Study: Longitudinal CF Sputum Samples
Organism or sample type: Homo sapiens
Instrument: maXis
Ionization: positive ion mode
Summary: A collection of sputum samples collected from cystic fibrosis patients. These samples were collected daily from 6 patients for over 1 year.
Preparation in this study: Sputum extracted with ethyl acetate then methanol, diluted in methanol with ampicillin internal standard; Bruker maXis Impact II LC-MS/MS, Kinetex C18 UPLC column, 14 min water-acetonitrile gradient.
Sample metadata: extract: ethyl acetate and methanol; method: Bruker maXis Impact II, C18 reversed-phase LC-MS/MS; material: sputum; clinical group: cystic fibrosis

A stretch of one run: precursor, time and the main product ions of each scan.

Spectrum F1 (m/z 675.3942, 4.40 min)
86.092 18
102.052 30
161.091 15
171.075 55
189.086 28
300.121 100
301.123 16
318.131 70
319.135 12
431.215 30

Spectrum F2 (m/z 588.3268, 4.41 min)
86.092 35
120.078 100
121.081 16
215.137 14
233.166 63
234.167 13
243.136 14
244.094 27
261.161 28
573.337 21

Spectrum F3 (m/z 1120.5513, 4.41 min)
251.102 14
380.147 33
398.169 29
497.235 34
628.331 100
629.336 20
630.334 10
890.393 11
989.459 14
1120.555 20

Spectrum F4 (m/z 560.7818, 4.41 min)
72.076 17
86.093 22
136.074 20
213.087 21
223.109 100
242.150 21
251.103 38
287.136 26
380.151 20
398.166 29

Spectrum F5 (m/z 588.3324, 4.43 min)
86.093 24
120.078 24
199.181 15
203.102 55
204.106 6
231.098 100
232.100 9
233.166 10
245.186 7
344.184 21

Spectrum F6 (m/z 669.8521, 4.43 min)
70.061 13
120.078 100
129.100 20
166.084 29
227.103 28
263.139 18
300.121 20
313.156 26
318.132 14
457.266 14

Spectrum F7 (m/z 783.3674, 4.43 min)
86.092 16
101.067 26
183.147 59
211.143 36
318.183 27
369.143 100
370.145 21
415.236 39
416.233 15
466.196 24

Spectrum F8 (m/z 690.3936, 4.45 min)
70.060 23
86.093 68
101.066 38
120.077 22
159.089 31
201.123 100
227.102 58
229.118 38
357.179 49
456.246 24

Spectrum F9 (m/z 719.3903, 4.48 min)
110.069 29
120.078 31
141.101 39
169.096 53
187.144 25
286.177 100
287.179 22
466.277 24
494.273 46
607.356 38

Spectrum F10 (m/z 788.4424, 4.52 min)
145.096 11
173.092 42
215.137 13
243.135 19
302.137 100
303.137 12
314.173 9
387.229 11
415.223 35
528.304 12

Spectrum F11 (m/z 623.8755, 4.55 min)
86.092 6
120.080 6
393.972 5
413.977 3
415.974 4
475.993 7
477.993 6
540.007 16
558.017 8
622.030 100

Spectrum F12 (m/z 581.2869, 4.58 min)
84.040 24
86.093 19
102.052 31
110.068 30
120.078 57
136.074 43
159.091 100
160.095 19
219.148 58
247.145 50

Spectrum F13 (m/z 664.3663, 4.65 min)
72.076 21
86.093 14
181.061 13
199.070 11
217.081 73
244.093 18
245.077 100
310.189 16
315.132 15
557.374 15

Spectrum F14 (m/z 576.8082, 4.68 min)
86.091 18
120.078 100
129.100 20
159.090 20
201.121 9
219.149 41
230.076 19
244.168 10
247.144 9
564.315 20

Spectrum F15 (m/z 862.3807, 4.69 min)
70.060 29
86.092 53
115.083 15
120.079 43
130.061 20
136.073 50
141.100 20
159.091 61
860.628 55
860.876 100

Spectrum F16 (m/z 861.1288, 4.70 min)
70.061 43
86.092 89
115.085 27
120.079 84
130.063 47
136.074 86
141.102 28
159.091 100
160.095 28
861.128 90

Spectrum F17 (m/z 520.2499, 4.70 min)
110.068 37
120.078 24
136.073 60
166.058 15
192.102 19
235.119 37
237.125 100
238.130 20
257.142 16
382.191 17

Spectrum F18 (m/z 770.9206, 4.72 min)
86.092 13
186.123 100
187.128 16
214.118 49
245.080 22
329.146 35
344.147 19
458.191 28
557.377 15
741.497 16

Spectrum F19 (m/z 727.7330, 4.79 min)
86.092 31
120.078 33
136.073 19
187.144 100
188.147 12
215.138 20
230.077 19
349.152 14
377.147 18
389.218 9

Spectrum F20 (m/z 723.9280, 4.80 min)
86.093 39
120.078 38
129.102 18
136.073 25
187.143 100
203.066 15
215.139 16
230.078 15
316.154 22
349.155 15

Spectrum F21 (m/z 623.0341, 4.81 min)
86.092 13
331.952 17
393.964 17
413.980 16
455.986 22
475.990 22
477.993 33
540.007 100
558.020 30
623.034 75

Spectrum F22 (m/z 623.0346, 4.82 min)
331.953 18
393.978 31
415.971 20
455.988 18
475.993 21
477.993 34
540.009 85
541.012 17
558.017 39
623.032 100

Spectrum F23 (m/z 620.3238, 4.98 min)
86.093 23
120.078 68
136.074 32
207.113 91
208.118 25
235.113 26
393.973 21
477.989 33
540.009 100
558.019 34

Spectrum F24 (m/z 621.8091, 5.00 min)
86.093 32
120.080 22
136.075 37
207.113 56
266.125 24
393.974 32
415.977 25
455.990 21
540.009 100
558.025 42

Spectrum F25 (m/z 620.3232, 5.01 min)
120.078 34
136.073 51
207.113 43
266.123 38
393.972 26
413.981 27
475.994 28
477.990 35
540.011 100
558.017 55

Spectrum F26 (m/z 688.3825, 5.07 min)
70.059 31
86.093 24
102.053 23
120.080 22
136.073 100
244.090 39
256.146 38
284.140 23
310.188 26
417.719 27

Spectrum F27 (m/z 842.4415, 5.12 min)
86.092 20
120.078 100
129.100 11
165.101 39
259.110 16
276.136 95
277.140 12
389.218 33
498.267 10
613.297 13

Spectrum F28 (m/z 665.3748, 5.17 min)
86.093 39
136.074 25
141.099 12
147.111 15
169.096 16
173.127 100
174.130 9
201.123 23
260.197 12
428.289 19

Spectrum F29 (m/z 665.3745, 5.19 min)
70.062 9
86.093 49
129.099 8
136.074 25
169.098 8
173.128 100
174.134 8
201.126 18
428.286 17
429.289 8

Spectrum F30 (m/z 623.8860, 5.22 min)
110.069 3
331.956 3
393.970 5
415.980 3
455.992 4
475.995 4
477.994 6
540.007 13
558.018 8
622.029 100
